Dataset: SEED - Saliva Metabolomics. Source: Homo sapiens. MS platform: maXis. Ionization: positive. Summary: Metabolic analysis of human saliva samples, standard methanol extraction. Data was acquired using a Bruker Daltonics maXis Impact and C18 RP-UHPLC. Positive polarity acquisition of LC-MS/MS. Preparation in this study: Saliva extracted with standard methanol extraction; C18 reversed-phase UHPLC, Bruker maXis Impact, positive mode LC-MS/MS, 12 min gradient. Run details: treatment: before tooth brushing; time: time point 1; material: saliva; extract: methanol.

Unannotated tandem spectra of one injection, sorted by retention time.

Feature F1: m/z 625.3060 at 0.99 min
{"moz": [244.1294,382.1844,393.9714,477.9878,497.2484,540.0063,558.0149,622.0287,623.0317,625.3051],
 "intensity": [17,8,4,5,5,12,4,100,29,65]}

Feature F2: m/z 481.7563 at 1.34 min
{"moz": [70.0662,127.0863,129.1017,155.0821,186.1246,226.1190,244.1300,356.1922,404.7224,468.2574],
 "intensity": [18,100,34,90,17,26,51,18,22,28]}

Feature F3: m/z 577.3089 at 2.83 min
{"moz": [70.0662,126.0547,127.0867,155.0817,203.1032,213.1232,252.1355,403.2219,500.2727,500.7720],
 "intensity": [15,16,81,100,59,14,28,19,24,15]}

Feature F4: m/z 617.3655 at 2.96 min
{"moz": [126.0552,195.1133,211.1442,213.1230,310.1763,407.2288,408.2318,504.2815,505.2845,617.3666],
 "intensity": [14,23,14,51,71,100,21,52,16,22]}

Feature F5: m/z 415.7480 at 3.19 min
{"moz": [70.0654,197.1038,199.1405,213.1247,214.1298,261.1635,299.2191,311.1823,327.2138,328.2171],
 "intensity": [14,18,6,13,45,7,26,6,100,17]}

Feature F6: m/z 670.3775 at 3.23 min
{"moz": [169.0972,229.1549,230.1587,256.1287,270.1449,327.1659,397.2444,424.2189,442.2295,670.3777],
 "intensity": [10,100,14,16,9,8,30,8,13,8]}

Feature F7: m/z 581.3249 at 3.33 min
{"moz": [70.0657,214.1301,247.1665,261.1638,279.1341,280.1377,309.6906,310.1917,327.2148,358.2161],
 "intensity": [16,17,13,37,100,18,34,16,32,13]}

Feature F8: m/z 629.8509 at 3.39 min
{"moz": [261.1638,279.1343,280.1363,295.6932,309.6903,310.1912,311.1824,358.2167,358.7185,406.7441],
 "intensity": [20,100,13,24,66,24,14,51,22,15]}

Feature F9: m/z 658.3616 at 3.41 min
{"moz": [279.1345,280.1375,324.2036,338.2013,338.7023,368.2047,386.7273,387.2292,435.2538,544.2767],
 "intensity": [100,17,13,39,15,16,42,20,20,14]}

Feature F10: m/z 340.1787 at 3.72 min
{"moz": [86.0964,103.0538,110.0723,120.0800,129.1017,133.0871,171.0773,175.0757,197.1137,253.1785],
 "intensity": [46,40,81,82,51,55,42,43,100,40]}

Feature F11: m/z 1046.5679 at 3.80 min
{"moz": [438.2360,535.2879,536.2906,609.3388,632.3405,633.3425,729.3936,730.3963,876.4627,1046.5669],
 "intensity": [23,50,15,10,40,14,100,44,13,84]}

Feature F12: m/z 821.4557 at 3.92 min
{"moz": [213.1239,310.1768,311.1796,407.2295,408.2325,504.2817,505.2848,512.2865,651.3500,821.4545],
 "intensity": [18,45,8,51,12,100,31,8,10,13]}

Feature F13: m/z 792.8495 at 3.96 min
{"moz": [229.1549,230.1584,245.0777,263.1384,360.1032,455.1778,460.1660,559.2329,584.2186,699.2453],
 "intensity": [100,10,11,11,7,16,6,7,7,12]}

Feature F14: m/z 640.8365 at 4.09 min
{"moz": [70.0657,212.1404,233.1275,263.1389,264.1422,323.1713,333.0630,505.3134,533.3065,585.3018],
 "intensity": [10,10,10,100,14,18,54,10,15,14]}

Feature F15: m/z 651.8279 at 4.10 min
{"moz": [70.0657,136.0756,211.1435,233.1280,261.1223,263.1393,264.1412,533.3094,570.2955,585.3033],
 "intensity": [21,31,13,26,16,100,15,13,18,13]}

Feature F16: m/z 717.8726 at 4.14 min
{"moz": [70.0657,155.0807,212.1400,226.1182,263.1390,264.1412,323.1698,505.3130,533.3071,585.3024],
 "intensity": [10,11,9,6,100,22,17,5,13,11]}

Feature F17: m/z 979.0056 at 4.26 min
{"moz": [279.1356,376.1880,473.2400,570.2913,596.8063,597.3143,667.3429,668.3470,861.4452,862.4514],
 "intensity": [30,98,100,69,53,41,88,28,81,61]}

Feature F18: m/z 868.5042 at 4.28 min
{"moz": [86.0962,120.0785,126.0551,129.1030,133.0583,136.0748,186.1241,253.1923,749.3052,868.5049],
 "intensity": [2,1,1,2,1,1,1,1,1,100]}

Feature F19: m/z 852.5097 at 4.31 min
{"moz": [217.1171,852.5099],
 "intensity": [1,100]}

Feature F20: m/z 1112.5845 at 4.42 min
{"moz": [376.1870,473.2397,474.2440,570.2915,571.2951,667.3438,668.3479,764.3979,861.4495,862.4510],
 "intensity": [33,60,19,43,12,70,21,12,100,43]}

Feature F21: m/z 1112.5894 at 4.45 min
{"moz": [376.1893,473.2402,474.2436,570.2916,661.3698,667.3436,668.3551,861.4512,862.4504,863.4576],
 "intensity": [49,76,19,49,20,72,32,100,58,20]}

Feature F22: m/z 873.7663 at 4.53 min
{"moz": [70.0656,136.0754,233.1286,261.1231,376.1881,473.2461,696.3679,819.4132,819.7480,873.7671],
 "intensity": [37,53,100,62,83,37,38,34,34,47]}

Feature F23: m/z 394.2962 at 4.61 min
{"moz": [80.9502,101.0609,120.0754,294.2469,394.2949],
 "intensity": [4,5,3,14,100]}

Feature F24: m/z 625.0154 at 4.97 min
{"moz": [477.9915,540.0082,558.0162,622.0289,623.0328],
 "intensity": [5,10,3,100,15]}

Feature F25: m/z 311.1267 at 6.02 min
{"moz": [123.0877,142.9382,144.9361,160.9508,210.8909,211.2056,268.2627,269.2686,309.2869,311.1279],
 "intensity": [5,100,5,5,6,9,64,7,6,19]}

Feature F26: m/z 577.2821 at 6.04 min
{"moz": [142.9388,311.1268,312.1300,313.1213,329.1391],
 "intensity": [22,100,18,5,5]}

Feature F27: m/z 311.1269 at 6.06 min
{"moz": [93.0707,95.0867,142.9393,144.9337,268.2645,269.2634,296.2948,311.1245],
 "intensity": [12,5,100,9,29,5,13,23]}

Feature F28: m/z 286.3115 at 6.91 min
{"moz": [95.0879,131.0013,136.9311,137.0959,268.2982,284.3309,286.3116],
 "intensity": [4,3,4,4,6,100,15]}

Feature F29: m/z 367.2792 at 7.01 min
{"moz": [113.0178,139.0323,153.0486,157.0439,171.0563,323.2514,349.2685,350.2722,351.2811,367.2786],
 "intensity": [2,5,4,2,2,2,22,5,3,100]}

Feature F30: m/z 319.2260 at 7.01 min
{"moz": [105.0340,107.0514,117.0661,121.0769,122.0852,131.0856,139.0864,163.1244,191.1537,303.2838],
 "intensity": [72,100,75,65,80,66,92,96,66,84]}
